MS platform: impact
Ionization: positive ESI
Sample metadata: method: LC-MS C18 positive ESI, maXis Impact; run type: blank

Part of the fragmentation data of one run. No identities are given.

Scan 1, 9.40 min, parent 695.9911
peak_mz | int
87.0496 | 100
695.9873 | 29
203.1307 | 29
117.0956 | 27
175.1391 | 23
115.0811 | 13
157.1286 | 12
166.1329 | 11
145.0905 | 11
233.1772 | 10
505.3434 | 10
88.0547 | 9
525.8625 | 9
410.2610 | 8
447.2985 | 8
475.2955 | 8
675.4444 | 7
693.4556 | 7
417.2629 | 7
99.0870 | 7
431.2785 | 7
261.1734 | 7

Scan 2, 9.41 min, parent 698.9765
peak_mz | int
87.0497 | 100
696.2151 | 43
695.9714 | 38
696.7239 | 28
696.4689 | 25
203.1316 | 22
200.1286 | 22
675.4502 | 15
175.1399 | 14
697.2245 | 12
695.7122 | 12
341.1953 | 11
184.0787 | 11
117.0954 | 10
145.0930 | 10
475.3001 | 10
417.2528 | 9
418.2471 | 8
184.8910 | 8
675.9534 | 7
695.4688 | 7
284.8239 | 7

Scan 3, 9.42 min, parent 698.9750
peak_mz | int
87.0500 | 100
696.2197 | 45
696.9793 | 35
695.9662 | 30
696.7242 | 30
203.1342 | 27
695.4794 | 20
108.0911 | 20
696.4683 | 18
675.9448 | 18
475.2900 | 18
649.4221 | 18
341.1943 | 17
359.2098 | 16
675.4542 | 16
695.7267 | 15
200.1236 | 13
117.0979 | 12
448.2950 | 11
424.7827 | 10

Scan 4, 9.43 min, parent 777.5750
peak_mz | int
117.0969 | 100
115.0801 | 79
175.1379 | 79
99.0855 | 63
489.3238 | 61
723.4835 | 54
233.1805 | 54
447.2970 | 51
87.0489 | 46
607.4050 | 44
157.1275 | 42
737.5004 | 38
186.1291 | 36
389.2621 | 34
431.2825 | 34
525.3519 | 33
505.3342 | 31
621.4213 | 30
563.3811 | 29
409.2729 | 28
698.4551 | 27
438.7920 | 27

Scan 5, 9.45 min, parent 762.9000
peak_mz | int
175.1378 | 100
467.3148 | 66
438.2938 | 63
233.1790 | 59
157.1279 | 57
186.1271 | 55
409.2704 | 55
737.5015 | 53
166.1323 | 49
679.4613 | 49
117.0970 | 48
108.0916 | 48
621.4175 | 47
389.2505 | 46
447.2978 | 46
563.3765 | 45
496.3357 | 44
99.0846 | 43
525.3516 | 43
157.1090 | 42
505.3353 | 41
115.0798 | 34

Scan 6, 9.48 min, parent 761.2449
peak_mz | int
117.0957 | 100
175.1360 | 80
496.3354 | 72
737.5005 | 63
438.2930 | 57
467.3098 | 53
447.2968 | 51
157.1271 | 51
409.2703 | 48
389.2525 | 47
115.0801 | 46
621.4156 | 45
679.4612 | 45
563.3763 | 44
525.3614 | 43
438.7931 | 37
99.0865 | 35
380.2514 | 34
409.7706 | 33
137.1133 | 28
186.1312 | 28
273.1910 | 27

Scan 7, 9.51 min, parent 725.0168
peak_mz | int
87.0498 | 100
117.0958 | 30
175.1385 | 20
203.1322 | 14
704.4699 | 13
233.1821 | 13
145.0896 | 13
722.9674 | 12
284.8154 | 11
721.5021 | 11
722.0009 | 11

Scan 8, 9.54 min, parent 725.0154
peak_mz | int
87.0496 | 100
203.1320 | 57
117.0965 | 47
175.1364 | 23
115.0798 | 18
233.1775 | 17
261.1700 | 13
563.3731 | 13
204.1351 | 13
417.2377 | 12
200.1269 | 12
145.0895 | 12
505.3389 | 11
704.4617 | 10
262.1793 | 10
591.3836 | 9
475.2939 | 9
99.0838 | 9

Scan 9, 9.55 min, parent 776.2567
peak_mz | int
117.0966 | 100
175.1384 | 69
233.1799 | 49
157.1256 | 42
447.2923 | 41
115.0817 | 41
433.2786 | 40
460.2963 | 37
467.3126 | 37
409.2735 | 37
737.5070 | 35
438.2891 | 34
389.2514 | 33
431.2826 | 33
505.3338 | 33
496.3293 | 30
402.2606 | 29
679.4571 | 28
607.4074 | 27
518.3428 | 26
99.0865 | 26
108.0936 | 25

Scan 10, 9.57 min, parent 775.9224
peak_mz | int
117.0965 | 100
489.3243 | 51
373.2435 | 49
447.2930 | 49
175.1370 | 47
433.2840 | 47
233.1810 | 46
87.0495 | 45
186.1270 | 42
380.2509 | 41
157.1254 | 40
115.0800 | 39
547.3647 | 36
518.3430 | 34
409.2658 | 34
460.3039 | 34
438.2899 | 33
375.2416 | 33
431.2852 | 32
679.4590 | 32
576.3847 | 31
99.0857 | 30

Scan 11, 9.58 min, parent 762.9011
peak_mz | int
117.0965 | 100
175.1369 | 77
447.2947 | 56
505.3389 | 52
737.5045 | 50
467.3110 | 48
409.2687 | 43
438.2884 | 42
186.1290 | 42
99.0864 | 41
233.1782 | 40
157.1069 | 38
115.0810 | 37
621.4177 | 36
679.4648 | 36
525.3535 | 35
389.2511 | 35
563.3793 | 35
108.0919 | 35
157.1265 | 29
496.3346 | 29
380.2496 | 29

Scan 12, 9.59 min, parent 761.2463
peak_mz | int
117.0960 | 100
175.1373 | 92
505.3369 | 85
467.3088 | 72
496.3326 | 62
409.2710 | 57
447.2932 | 57
621.4197 | 56
737.5029 | 55
438.2907 | 52
389.2559 | 51
157.1272 | 50
438.7924 | 46
380.2487 | 45
679.4594 | 44
563.3726 | 43
233.1782 | 42
409.7711 | 40
115.0808 | 37
496.8289 | 36
554.3730 | 35
99.0849 | 35
